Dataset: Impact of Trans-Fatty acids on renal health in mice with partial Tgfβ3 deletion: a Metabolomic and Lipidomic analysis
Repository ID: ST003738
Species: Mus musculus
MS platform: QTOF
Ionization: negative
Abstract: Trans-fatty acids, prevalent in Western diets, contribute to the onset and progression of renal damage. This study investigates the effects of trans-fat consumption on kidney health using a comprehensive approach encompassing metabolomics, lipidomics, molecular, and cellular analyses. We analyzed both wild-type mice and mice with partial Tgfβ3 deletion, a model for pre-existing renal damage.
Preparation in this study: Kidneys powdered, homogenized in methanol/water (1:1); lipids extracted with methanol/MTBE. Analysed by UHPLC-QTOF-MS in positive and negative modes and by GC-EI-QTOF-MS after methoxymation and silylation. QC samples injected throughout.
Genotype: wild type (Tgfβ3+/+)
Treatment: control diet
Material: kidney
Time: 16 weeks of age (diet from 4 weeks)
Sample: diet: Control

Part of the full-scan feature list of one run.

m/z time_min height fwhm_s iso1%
328.956 19.28 4.2e3 274 -
375.951 19.41 4.9e3 265 -
447.974 19.43 3.9e3 246 -
804.461 19.64 4.9e3 12 52
794.432 19.64 4.2e3 12 46
859.691 19.78 4.3e4 40 -
927.677 19.79 5.1e3 50 -
694.636 19.83 4.0e4 10 45
860.694 19.83 2.3e4 40 31
793.552 19.83 8.4e3 10 55
783.523 19.83 4.1e3 12 53
100.953 21.36 3.2e3 9 -
235.926 21.48 1.1e4 98 -
173.871 21.51 5.6e3 710 -
235.943 21.54 7.1e3 355 -
180.974 21.54 4.4e3 41 -
235.929 21.61 9.8e3 5 -
100.953 21.61 3.6e3 5 -
217.861 21.66 7.5e3 708 -
235.942 21.88 6.8e3 19 -
100.953 21.88 3.5e3 8 -
235.926 21.93 1.0e4 19 -
100.953 22.31 3.5e3 7 -
263.866 22.39 3.3e3 692 -
194.989 22.53 3.8e3 104 -
100.953 22.59 3.5e3 11 -
381.982 22.71 6.9e3 146 -
594.963 22.73 2.0e4 119 13
292.983 22.73 8.5e3 146 -
342.980 22.74 7.2e3 142 -
431.977 22.74 6.3e3 111 -
281.986 22.74 4.7e3 136 -
330.980 22.76 8.1e4 134 -
580.964 22.76 3.9e4 117 12
444.973 22.76 4.8e3 94 -
492.970 22.76 4.2e3 123 -
480.970 22.78 5.7e4 124 10
530.967 22.78 5.0e4 116 10
230.986 22.78 5.0e4 141 -
644.959 22.78 2.5e4 121 16
280.983 22.79 6.4e4 147 -
544.966 22.79 1.2e4 127 15
242.986 22.79 6.6e3 144 -
542.967 22.79 4.0e3 119 -
592.964 22.79 3.4e3 139 -
380.977 22.81 7.5e4 131 -
430.974 22.81 6.6e4 122 -
307.856 22.81 1.1e4 711 -
168.989 22.81 3.5e3 119 -
694.956 22.83 2.8e4 125 15
494.969 22.83 7.2e3 132 -
442.973 22.83 5.4e3 133 -
331.983 22.83 5.3e3 162 -
156.997 22.84 5.3e3 160 -
231.989 22.88 3.2e3 119 -
630.960 22.93 2.8e4 131 -
744.953 23.03 2.6e4 172 -
631.963 23.04 3.8e3 125 -
680.957 23.06 1.9e4 296 -
745.956 23.14 4.3e3 156 -
100.933 23.33 2.3e4 777 -
180.974 24.31 4.6e3 50 -
180.974 24.57 4.5e3 4 -
158.893 24.89 6.2e3 545 -
180.974 25.01 4.7e3 20 -
90.905 25.14 3.3e3 478 -
249.978 25.22 6.7e3 770 14
180.974 25.22 5.4e3 13 -
160.893 25.32 9.1e3 739 -
288.936 25.64 3.4e3 593 -
180.974 25.99 6.1e3 75 -
125.873 26.01 2.0e4 485 -
100.953 26.01 3.8e3 74 -
174.878 26.02 4.1e3 700 -
91.912 26.46 1.2e4 1116 -
100.953 26.64 3.7e3 69 -
128.877 26.76 4.3e3 720 -
127.870 26.82 1.4e4 485 -
92.920 27.04 6.0e3 754 -
136.910 27.74 5.5e3 710 -
100.953 27.96 3.5e3 42 -
180.901 28.11 4.0e3 730 -
135.902 28.69 5.0e3 531 -
93.909 28.77 5.0e3 486 -
129.867 28.77 3.3e3 434 -
126.881 28.79 5.8e3 771 -
145.931 29.72 2.3e4 798 -
262.858 29.81 5.3e3 703 -
338.873 29.92 8.2e3 711 -
420.842 30.24 5.6e3 735 -
352.855 30.39 1.1e4 725 -
204.981 30.64 5.1e3 843 -
338.984 30.64 4.9e3 305 -
375.951 30.66 3.8e3 276 -
218.869 30.72 4.9e3 711 -
373.953 30.76 8.3e3 277 27
383.982 30.94 1.9e4 303 -
328.956 30.96 3.4e3 273 -
458.001 31.07 5.0e3 302 -
384.983 31.16 5.6e3 307 -
129.880 31.27 4.2e3 705 -
180.974 31.41 8.6e3 333 -
136.984 31.52 6.5e3 327 -
160.990 31.54 5.7e3 814 -
406.861 31.59 3.5e3 714 -
235.928 32.07 1.5e4 657 -
316.948 32.12 4.2e3 44 -
248.961 32.17 5.8e3 50 -
326.903 32.17 5.7e3 609 -
394.892 32.19 7.0e3 141 -
119.036 32.21 5.6e3 700 -
396.891 32.34 4.5e3 33 -
192.929 32.44 6.3e3 31 -
966.001 32.47 9.0e4 1183 18
159.894 32.51 9.0e3 149 -
328.903 32.51 4.6e3 33 -
340.857 32.52 4.5e3 26 -
194.924 32.52 3.3e3 39 -
203.941 32.54 3.9e3 43 -
336.859 32.62 6.9e3 13 -
258.916 32.64 5.1e3 143 -
213.056 32.67 1.7e4 7 15
93.035 32.67 6.9e3 8 -
121.029 32.69 1.8e4 7 -
347.093 32.69 8.5e3 9 26
197.061 32.69 7.2e3 7 -
392.976 32.69 6.5e3 56 -
92.027 32.69 6.4e3 7 -
317.082 32.69 4.9e3 8 24
151.040 32.69 3.5e3 8 -
289.087 32.71 1.8e4 8 20
174.956 32.72 7.0e4 9 4
130.966 32.72 3.7e4 9 -
304.913 32.72 2.1e4 5 -
320.886 32.72 1.7e4 12 -
288.936 32.72 9.2e3 4 -
409.108 32.72 6.3e3 8 33
253.919 32.72 3.4e3 7 -
242.943 32.74 6.7e3 11 -
136.984 32.74 6.0e3 11 -
164.928 32.74 3.4e3 14 -
142.993 32.76 3.6e3 36 -
307.856 32.77 5.6e3 17 -
485.140 32.77 4.0e3 9 -
96.961 32.79 6.4e3 13 -
352.854 32.79 5.3e3 14 -
128.878 32.79 3.5e3 13 -
125.873 32.81 1.2e4 10 -
127.870 32.81 9.3e3 11 -
126.881 32.81 5.1e3 13 -
383.982 32.81 4.8e3 8 26
99.926 32.81 4.5e3 15 -
217.861 32.81 3.7e3 15 -
420.841 32.81 3.7e3 12 -
338.871 32.82 5.2e3 11 -
431.976 32.82 4.4e3 46 -
780.950 32.84 8.0e3 71 -
112.986 32.86 1.7e4 781 -
494.969 32.86 5.8e3 42 -
444.972 32.86 3.4e3 43 -
844.946 32.87 1.7e4 63 -
316.948 32.87 3.4e3 19 -
380.977 32.89 6.1e4 39 -
430.973 32.89 5.0e4 41 -
544.966 32.89 9.7e3 44 14
805.984 32.92 3.4e3 925 -
396.892 32.96 4.6e3 33 -
340.858 33.11 6.2e3 38 -
342.855 33.12 3.9e3 33 -
148.918 33.14 3.6e3 33 -
192.929 33.17 6.7e3 36 -
328.903 33.19 4.1e3 35 -
102.934 33.21 2.8e4 36 -
1033.990 33.22 3.3e5 755 17
104.929 33.26 1.0e4 37 -
161.894 33.29 5.9e3 103 -
156.895 33.31 9.2e3 172 -
162.893 33.32 1.4e4 103 -
164.895 33.32 6.0e3 103 -
206.942 33.36 3.7e3 92 -
894.942 33.37 1.3e4 65 -
174.908 33.39 3.9e3 39 -
198.941 33.41 6.0e3 40 -
142.944 33.41 5.3e3 51 -
186.934 33.41 3.5e3 87 -
143.898 33.42 8.9e3 40 -
144.897 33.42 8.0e3 44 -
202.939 33.42 7.2e3 41 -
140.900 33.42 6.5e3 41 -
142.896 33.42 6.3e3 43 -
201.941 33.42 6.2e3 38 -
189.932 33.42 5.8e3 35 -
145.896 33.42 5.4e3 41 -
207.968 33.42 4.4e3 127 -
472.832 33.42 3.5e3 8 -
349.903 33.42 3.5e3 14 35
170.911 33.42 3.5e3 37 -
146.898 33.44 1.0e4 41 -
204.940 33.44 9.5e3 40 -
159.982 33.44 5.8e3 44 -
176.909 33.44 5.3e3 37 -
148.901 33.44 4.4e3 92 -
200.940 33.44 4.2e3 40 -
102.975 33.44 4.1e3 267 -
173.909 33.44 3.7e3 36 -
146.939 33.46 7.1e4 14 5
190.929 33.46 4.9e4 14 5
336.860 33.46 1.3e4 10 20
335.862 33.46 5.3e3 10 -
58.959 33.47 1.9e4 12 -
158.979 33.47 1.6e4 12 -
319.890 33.47 5.7e3 8 -
100.953 33.47 5.7e3 14 -
306.910 33.47 3.5e3 13 -
388.874 33.47 3.4e3 10 -
174.956 33.49 8.5e4 8 4
102.949 33.49 6.9e4 15 4
130.966 33.49 4.4e4 7 -
320.887 33.49 3.8e4 8 -
304.913 33.49 2.8e4 7 -
221.947 33.49 2.2e4 735 9
322.885 33.49 1.1e4 10 13
288.937 33.49 1.1e4 7 24
132.868 33.49 7.6e3 15 -
466.821 33.49 6.4e3 8 28
830.947 33.49 5.4e3 574 -
117.001 33.49 5.2e3 46 -
450.844 33.49 4.5e3 7 -
434.870 33.49 3.8e3 7 -
276.896 33.49 3.6e3 11 -
114.989 33.51 1.2e4 13 15
944.939 33.51 1.1e4 60 -
134.866 33.51 9.4e3 15 -
132.959 33.51 8.6e3 772 -
88.970 33.51 8.1e3 46 -
144.943 33.51 4.4e3 17 -
131.951 33.51 4.1e3 600 -
138.907 33.51 4.0e3 16 -
177.957 33.51 3.8e3 697 -
136.863 33.51 3.5e3 14 -
101.941 33.52 2.8e4 847 -
91.913 33.52 2.0e4 15 -
136.910 33.52 1.2e4 15 -
180.900 33.52 7.7e3 15 -
437.815 33.52 6.5e3 6 19
880.943 33.52 3.8e3 808 -
310.858 33.52 3.7e3 11 -
307.856 33.54 1.8e4 7 13
217.861 33.54 1.5e4 34 -
92.920 33.54 1.3e4 15 -
338.874 33.54 1.1e4 25 -
173.871 33.54 1.1e4 40 -
129.881 33.54 9.6e3 37 -
262.859 33.54 6.4e3 71 -
174.878 33.54 6.2e3 54 -
90.905 33.54 5.5e3 16 -
191.948 33.54 5.1e3 8 -
263.866 33.54 4.9e3 32 -
94.917 33.54 4.9e3 15 -
453.788 33.54 4.2e3 7 -
207.919 33.54 3.6e3 15 -
305.862 33.54 3.6e3 7 -
114.949 33.54 3.4e3 30 -
482.812 33.54 3.3e3 5 -
164.928 33.54 3.2e3 13 -
230.986 33.56 9.2e4 6 5
280.984 33.56 9.1e4 6 7
330.980 33.56 8.1e4 7 8
180.989 33.56 3.9e4 8 6
130.993 33.56 3.4e4 7 -
594.963 33.56 1.5e4 9 -
98.955 33.56 9.1e3 16 -
93.910 33.56 7.3e3 17 -
135.903 33.56 7.0e3 15 -
381.982 33.56 5.7e3 8 -
278.988 33.56 5.5e3 7 -
228.991 33.56 5.1e3 7 -
170.871 33.56 5.0e3 8 -
328.983 33.56 3.8e3 5 -
172.866 33.56 3.8e3 29 -
182.897 33.56 3.7e3 16 -
122.931 33.56 3.3e3 14 -
530.967 33.57 3.8e4 11 11
580.964 33.57 3.0e4 56 12
630.961 33.57 2.6e4 13 14
694.957 33.57 2.4e4 12 15
794.949 33.57 2.0e4 60 18
644.959 33.57 2.0e4 56 14
311.169 33.57 1.5e4 15 18
265.148 33.57 1.3e4 19 16
128.878 33.57 1.1e4 11 -
156.997 33.57 1.1e4 7 -
144.871 33.57 5.4e3 6 -
309.174 33.57 5.3e3 18 23
481.974 33.57 4.6e3 8 -
238.859 33.57 4.6e3 5 -
297.153 33.57 4.4e3 18 -
353.202 33.57 3.4e3 15 -
125.873 33.59 1.3e5 5 -
127.870 33.59 8.3e4 5 -
160.842 33.59 5.4e4 5 -
162.839 33.59 4.5e4 5 8
325.185 33.59 3.4e4 15 19
744.954 33.59 2.7e4 12 16
680.957 33.59 2.1e4 13 15
126.881 33.59 1.8e4 9 -
141.868 33.59 1.4e4 5 -
129.868 33.59 1.4e4 5 -
730.954 33.59 1.4e4 60 16
197.808 33.59 1.3e4 4 -
143.865 33.59 1.0e4 5 -
289.906 33.59 1.0e4 5 20
363.925 33.59 8.7e3 4 24
339.201 33.59 8.0e3 10 25
180.917 33.59 7.9e3 7 -
122.894 33.59 7.9e3 6 -
123.878 33.59 7.7e3 5 -
215.887 33.59 7.7e3 5 -
200.863 33.59 6.9e3 5 -
293.180 33.59 6.8e3 15 16
99.926 33.59 5.7e3 69 -
216.894 33.59 5.3e3 6 -
202.860 33.59 5.2e3 5 -
207.835 33.59 4.3e3 5 -
233.861 33.59 4.2e3 5 -
218.889 33.59 4.1e3 4 -
187.862 33.59 3.9e3 5 -
199.899 33.59 3.3e3 11 -
373.954 33.61 1.9e4 10 26
181.926 33.61 1.1e4 9 -
254.937 33.61 8.5e3 9 29
299.935 33.61 8.0e3 10 22
328.956 33.61 7.4e3 10 32
225.916 33.61 6.7e3 10 -
183.923 33.61 4.2e3 8 -
116.929 33.72 4.2e3 51 -
130.889 33.74 4.1e3 49 -
688.949 33.74 3.4e3 16 -
352.855 33.76 1.6e4 73 -
123.005 33.76 3.6e3 29 -
105.014 33.76 3.2e3 43 -
92.994 33.77 1.7e4 145 -
166.995 33.77 4.3e3 102 -
136.984 33.79 4.3e4 151 4
218.869 33.79 7.6e3 57 12
154.975 33.82 1.1e4 240 -
235.944 33.86 1.4e4 140 -
110.985 33.86 1.3e4 151 -
147.965 33.91 8.4e3 105 -
236.952 33.91 3.9e3 84 -
191.955 33.92 6.0e3 123 -
281.968 34.02 3.8e3 142 -
154.991 34.31 3.9e3 6 -
530.967 34.54 5.0e3 43 -
154.991 34.69 3.6e3 9 -
580.964 34.71 4.0e3 45 -
213.056 39.87 4.8e3 9 -
121.030 39.91 3.2e3 9 -
